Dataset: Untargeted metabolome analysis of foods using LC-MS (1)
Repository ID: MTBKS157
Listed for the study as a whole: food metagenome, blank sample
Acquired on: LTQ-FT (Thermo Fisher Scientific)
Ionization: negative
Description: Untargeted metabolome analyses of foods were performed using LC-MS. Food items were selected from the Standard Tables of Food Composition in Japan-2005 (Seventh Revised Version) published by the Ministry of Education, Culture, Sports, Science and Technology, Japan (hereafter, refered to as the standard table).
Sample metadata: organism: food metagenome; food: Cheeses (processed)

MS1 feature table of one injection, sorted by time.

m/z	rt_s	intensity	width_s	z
620.271	801	1.1e6	6	1
501.268	801	3.0e5	6	-
691.206	804	2.9e5	9	1
809.236	804	2.6e5	11	-
499.179	804	1.9e5	9	1
636.200	806	3.8e5	9	1
729.269	806	3.1e5	11	1
601.211	806	2.4e5	9	1
553.119	806	1.8e5	9	1
473.152	808	4.7e5	10	1
704.226	808	3.7e5	10	1
665.179	808	2.2e5	8	1
822.283	810	3.8e5	10	1
405.029	810	2.3e5	8	1
630.256	814	2.8e5	14	1
761.351	818	2.1e5	49	1
343.198	843	4.3e5	12	1
405.029	1124	3.0e5	9	-
812.298	1126	2.8e5	6	1
691.205	1128	3.4e5	9	1
670.242	1128	1.8e5	6	1
620.272	1128	1.8e5	11	1
627.238	1130	2.5e5	8	1
809.236	1130	2.1e5	11	1
553.119	1132	1.9e5	11	1
485.200	1134	1.7e5	11	1
819.435	1149	2.5e5	10	1
705.393	1156	4.6e5	12	1
601.210	1229	8.4e5	20	1
614.242	1236	3.0e5	20	1
473.152	1246	8.0e5	22	1
729.269	1258	9.5e5	20	1
544.273	1279	3.6e5	21	1
1152.626	1350	1.7e6	18	1
829.490	1357	2.5e5	16	1
756.389	1366	2.7e5	18	1
387.188	1371	5.8e5	21	1
919.366	1373	7.7e5	16	1
415.231	1373	4.2e5	19	1
320.173	1397	8.4e5	21	1
687.358	1397	2.8e5	19	1
641.353	1397	1.7e5	19	1
646.323	1411	2.0e5	15	1
853.443	1430	4.5e5	15	2
934.474	1430	2.0e5	12	1
1281.673	1430	2.0e5	12	1
673.315	1434	1.4e6	15	1
687.404	1453	1.9e6	16	1
344.202	1453	2.8e5	19	1
816.447	1455	2.1e5	23	1
836.355	1468	2.0e5	13	1
591.208	1472	3.6e5	17	1
388.172	1479	2.3e5	17	1
472.241	1481	7.0e5	111	1
462.166	1485	2.4e5	17	1
918.505	1491	3.6e6	13	1
399.272	1504	6.1e5	15	1
857.473	1515	9.1e5	13	1
732.305	1515	3.7e5	117	1
586.284	1531	4.4e5	18	1
614.362	1531	2.1e5	16	1
1101.390	1533	1.9e5	16	1
630.256	1551	1.7e6	20	1
914.494	1553	2.2e6	16	1
388.172	1571	3.2e5	22	1
502.215	1586	9.5e5	23	1
355.198	1591	4.6e5	30	1
513.231	1595	2.1e5	21	1
448.256	1601	4.1e5	20	1
717.213	1610	2.9e5	19	1
358.198	1627	3.5e5	10	1
358.198	1637	5.1e5	17	1
711.404	1653	2.8e5	17	1
645.320	1661	4.6e5	81	1
741.305	1666	3.0e5	17	1
662.387	1673	3.1e5	16	1
440.251	1689	6.4e5	19	1
615.310	1689	3.7e5	14	1
804.462	1693	3.0e5	12	1
577.299	1697	1.5e6	16	1
946.393	1697	2.0e5	12	1
517.215	1707	6.1e5	17	1
472.241	1707	2.6e5	17	1
994.054	1713	6.8e5	15	2
1017.056	1713	5.6e5	17	2
1124.122	1713	2.3e5	15	2
259.130	1719	1.8e5	40	-
484.241	1744	1.4e6	16	1
631.257	1744	1.2e6	16	1
1242.612	1746	3.7e5	11	1
782.308	1757	4.0e5	42	1
701.395	1757	2.5e5	10	1
601.284	1757	2.1e5	44	1
472.241	1768	5.2e6	17	1
945.489	1768	1.6e6	13	1
937.032	1770	1.8e6	12	2
1173.660	1770	2.8e5	11	2
960.034	1772	1.1e6	12	2
982.048	1772	3.8e5	11	2
1105.557	1774	2.3e5	9	1
1073.586	1776	3.2e5	11	1
632.308	1778	1.9e6	12	1
600.336	1779	1.8e6	14	1
761.350	1780	2.2e6	10	1
860.474	1780	3.1e5	13	1
989.480	1784	1.9e5	10	1
715.326	1787	7.3e5	13	1
1067.102	1787	2.5e5	31	2
259.130	1791	9.4e5	18	1
519.267	1791	6.8e5	17	1
662.351	1793	2.9e5	12	1
752.274	1797	2.3e5	12	1
400.220	1797	1.7e5	14	1
633.310	1801	1.7e5	15	1
373.173	1806	9.7e5	18	1
747.352	1806	4.5e5	13	1
732.305	1808	3.2e6	14	1
646.287	1808	3.1e5	14	1
487.216	1812	4.8e5	16	1
890.393	1813	5.2e5	11	1
761.350	1817	2.4e6	11	1
412.220	1823	4.2e5	14	1
446.225	1825	7.7e5	15	1
741.324	1825	2.1e5	15	1
703.305	1827	2.1e5	11	1
657.321	1827	2.0e5	11	1
894.521	1841	3.2e5	11	1
568.217	1843	3.7e5	11	2
1137.443	1843	2.5e5	11	1
645.321	1845	4.0e6	13	1
958.393	1845	4.0e5	11	1
449.252	1852	2.5e5	12	1
810.454	1856	8.8e5	12	2
487.241	1856	5.2e5	34	1
729.378	1861	1.3e6	10	1
642.357	1861	7.2e5	34	1
1081.064	1861	3.6e5	10	2
613.266	1864	5.4e5	13	1
639.362	1868	3.0e6	11	1
1087.437	1868	5.2e5	11	1
1279.735	1868	3.3e5	10	1
770.416	1870	2.8e5	11	1
756.401	1872	5.3e5	28	1
667.271	1872	1.7e5	55	1
513.315	1877	1.0e6	12	1
1061.566	1881	2.9e5	9	1
902.497	1881	2.2e5	10	1
541.262	1882	6.3e5	12	1
782.308	1886	2.0e6	13	1
601.283	1888	1.3e6	13	1
969.471	1888	3.1e5	11	1
388.172	1889	1.4e6	21	1
777.352	1889	4.6e5	16	1
803.429	1889	2.0e5	13	2
960.491	1897	6.3e5	12	1
654.310	1898	6.3e5	21	1
1182.590	1901	1.0e6	10	1
487.241	1905	2.7e6	14	1
975.490	1905	2.2e5	11	1
544.262	1909	3.8e5	25	1
667.270	1910	1.0e6	11	1
900.443	1910	7.4e5	9	1
1015.490	1916	1.8e5	11	1
1024.039	1920	8.4e5	11	2
495.257	1922	2.5e5	11	1
672.339	1922	2.0e5	13	1
1134.553	1925	3.5e5	9	1
534.293	1925	2.8e5	11	1
388.172	1932	3.2e6	14	1
777.352	1932	2.5e6	10	1
600.300	1932	1.8e5	19	1
958.476	1934	3.2e5	14	1
1059.478	1936	1.3e6	15	1
768.318	1936	3.6e5	11	1
1143.572	1936	2.4e5	10	1
569.294	1939	1.1e6	40	1
1031.541	1939	5.9e5	10	1
621.362	1939	5.4e5	11	1
1160.633	1941	1.6e6	16	1
642.358	1942	4.6e6	11	1
1285.729	1942	2.4e5	10	1
756.400	1945	3.0e6	12	1
578.295	1945	2.3e5	10	1
754.389	1947	3.3e6	27	1
544.262	1947	1.5e6	14	1
422.194	1947	2.0e5	15	1
503.200	1952	1.7e5	17	1
1172.141	1954	4.4e5	14	2
1260.673	1956	2.6e5	12	1
265.119	1956	1.8e5	14	1
892.392	1961	2.3e5	10	1
882.449	1963	3.7e5	8	1
672.394	1965	2.7e5	10	1
1160.583	1968	3.3e5	9	1
1160.630	1970	9.9e6	9	1
569.294	1970	5.2e6	14	1
1139.597	1970	6.1e5	9	1
600.300	1970	6.1e5	14	1
915.445	1970	2.7e5	12	1
818.299	1973	2.4e5	14	1
1088.514	1973	1.9e5	11	1
1059.476	1975	4.4e6	10	1
939.471	1975	4.8e5	12	1
1003.509	1977	1.8e5	10	1
1184.703	1978	1.1e6	12	1
746.408	1978	3.4e5	10	2
601.299	1980	2.3e5	12	1
825.427	1982	3.3e5	10	1
229.156	1985	1.0e6	7	1
989.889	1985	5.3e5	17	2
503.200	1987	3.1e5	14	1
735.326	1987	1.9e5	12	2
459.319	1989	1.2e6	17	1
604.247	1989	6.4e5	15	1
229.156	1990	1.2e6	12	1
754.388	1994	2.0e7	14	1
1099.456	1997	4.6e5	32	1
1233.616	1999	1.8e5	10	1
1184.705	2004	2.0e6	12	1
735.326	2006	4.6e5	11	2
615.299	2007	4.5e5	11	1
963.429	2011	5.6e5	10	1
915.444	2012	7.4e5	10	1
1095.455	2012	2.5e5	10	1
472.241	2016	8.5e5	16	1
735.359	2019	1.7e5	11	1
971.398	2021	4.9e5	25	1
799.367	2021	2.1e5	22	1
604.247	2023	1.9e6	13	1
675.321	2023	3.4e5	11	1
782.335	2025	2.1e5	13	1
1092.473	2027	2.5e5	13	1
873.521	2029	4.2e5	11	1
989.889	2030	8.3e5	13	2
1096.598	2030	3.2e5	9	1
885.451	2032	4.5e5	11	1
912.434	2032	1.8e5	13	1
582.362	2036	1.0e6	10	1
778.483	2036	3.8e5	12	1
801.436	2039	3.3e5	10	1
1099.453	2041	1.2e6	12	1
549.224	2041	2.3e5	12	-
472.241	2042	2.1e6	14	1
945.491	2042	2.9e5	10	1
782.334	2044	3.8e5	12	1
1110.504	2048	9.0e5	10	1
912.434	2049	2.3e5	10	1
971.399	2051	5.1e5	15	1
1293.628	2051	2.7e5	12	1
548.320	2053	1.8e6	11	1
594.326	2053	5.0e5	11	1
1166.494	2053	2.6e5	12	1
617.367	2055	3.7e5	12	1
1335.730	2055	1.8e5	12	1
775.885	2057	2.4e5	10	2
1173.628	2059	5.3e5	10	2
390.167	2059	2.7e5	29	1
944.524	2059	1.7e5	11	1
1157.588	2061	2.0e5	13	1
1146.630	2062	1.3e6	10	1
1080.609	2062	2.3e5	11	1
995.531	2064	2.1e7	10	1
625.357	2064	2.2e6	16	1
1284.677	2067	5.5e5	11	2
995.495	2067	2.1e5	14	1
754.392	2069	1.7e5	11	1
948.456	2071	9.2e5	10	1
1293.630	2071	2.6e5	10	1
843.339	2073	2.4e6	14	1
786.424	2075	2.1e5	24	1
1208.579	2077	2.6e5	13	2
786.399	2080	5.3e7	24	1
1180.109	2080	3.4e6	15	2
1186.686	2080	5.9e5	13	1
1380.254	2080	1.8e5	13	2
1180.061	2082	1.8e5	19	2
600.300	2091	1.6e6	12	1
861.449	2093	6.6e5	12	1
757.321	2098	3.1e5	13	1
1228.685	2100	4.8e5	13	2
798.380	2100	2.7e5	10	1
1012.480	2100	2.5e5	20	1
744.343	2101	8.8e5	13	1
843.337	2103	6.3e6	11	1
583.310	2104	3.3e5	18	1
1010.895	2104	2.1e5	11	2
759.441	2106	6.7e5	11	1
1033.497	2108	5.5e5	11	1
1259.716	2108	3.2e5	13	1
873.433	2108	2.0e5	11	1
851.416	2108	1.7e5	13	1
718.414	2109	1.4e6	10	1
900.443	2111	3.8e5	11	1
1132.579	2111	1.8e5	14	1
843.421	2112	1.1e6	11	1
857.438	2117	1.9e5	12	1
879.579	2119	2.4e5	12	1
1028.528	2121	2.7e5	13	1
896.435	2122	9.7e5	12	1
757.320	2122	3.6e5	14	1
995.497	2122	2.4e5	29	1
869.484	2124	2.1e6	12	1
551.320	2124	2.1e5	14	1
358.198	2126	1.1e6	14	-
766.447	2126	2.5e5	12	1
511.267	2127	1.2e6	12	1
870.473	2129	4.6e5	8	1
1124.576	2129	2.8e5	11	1
630.299	2131	2.2e5	13	1
860.487	2133	2.2e6	15	1
293.151	2135	2.1e5	17	1
358.198	2137	4.6e6	16	1
717.403	2137	2.8e6	14	1
652.356	2137	3.0e5	14	1
877.468	2137	3.0e5	16	1
1055.603	2137	2.2e5	14	1
792.462	2141	2.8e6	12	1
696.393	2141	9.0e5	19	1
727.415	2141	4.0e5	12	1
1151.671	2141	3.3e5	12	1
433.257	2143	1.6e6	12	1
1226.729	2143	6.9e5	10	1
913.528	2143	4.3e5	10	1
1161.681	2143	2.0e5	10	1
867.522	2143	1.9e5	10	1
1130.660	2143	1.7e5	10	1
810.437	2145	4.7e5	13	1
778.917	2149	4.4e5	8	2
1124.573	2152	2.2e7	10	1
1125.078	2152	1.6e6	10	1
561.784	2152	5.7e5	12	-
518.263	2153	6.7e5	14	1
830.478	2162	2.7e5	10	1
1181.596	2162	1.9e5	11	1
486.257	2164	2.4e5	14	1
263.140	2164	2.0e5	9	-
1218.561	2166	1.9e5	16	2
523.252	2166	1.8e5	14	1
1205.555	2167	7.4e5	15	1
938.460	2169	5.7e5	14	1
1154.534	2169	2.5e5	12	1
1175.045	2171	2.6e5	13	2
869.436	2172	2.8e5	11	1
1054.596	2174	8.8e5	11	1
263.140	2177	1.4e6	16	1
527.288	2177	8.6e5	16	1
544.245	2177	2.8e5	18	1
1146.508	2179	4.0e6	15	1
572.751	2179	2.4e5	18	-
557.257	2184	1.9e6	15	1
1298.654	2185	2.2e5	13	1
931.527	2187	6.6e5	11	1
523.253	2187	2.3e5	15	1
558.225	2190	2.3e5	14	1
885.416	2192	1.7e5	17	1
1481.778	2196	2.0e5	11	1
740.382	2197	2.9e7	24	1
500.273	2197	2.0e5	14	1
754.303	2202	1.3e6	13	1
995.508	2202	7.1e5	14	1
652.296	2202	1.7e5	16	-
589.300	2203	7.1e5	16	1
783.372	2205	1.5e6	12	1
1124.546	2205	2.7e5	12	1
976.476	2206	1.1e6	12	1
865.394	2208	1.8e5	18	1
865.421	2209	1.5e7	12	1
894.506	2211	5.9e5	12	1
968.553	2212	3.5e6	12	1
1016.482	2212	1.9e5	18	1
971.398	2214	3.0e5	12	1
558.224	2215	4.5e5	15	1
699.368	2217	5.0e6	12	1
810.437	2217	1.4e6	13	1
875.943	2220	1.7e5	11	2
583.274	2221	2.9e5	12	1
759.343	2224	8.0e5	11	1
684.358	2224	3.3e5	11	1
855.353	2224	2.8e5	12	1
734.343	2226	5.9e5	11	2
1246.653	2227	8.5e5	11	1
931.382	2229	4.2e6	14	1
648.301	2229	2.9e5	15	1
854.398	2229	1.9e5	23	1
854.425	2231	2.2e7	19	1
767.315	2232	6.5e5	15	1
824.418	2232	3.7e5	13	1
971.398	2232	2.9e5	13	1
1322.681	2232	2.2e5	11	1
467.242	2234	3.9e5	12	1
1026.508	2236	5.0e5	12	1
1413.698	2236	2.8e5	14	1
745.426	2239	5.7e5	11	1
843.339	2239	3.7e5	11	1
1117.522	2243	3.3e6	14	1
1304.695	2243	2.8e5	11	1
558.256	2244	1.3e7	20	1
764.432	2244	2.2e5	16	1
679.415	2246	1.2e6	14	1
1238.683	2246	5.6e5	10	1
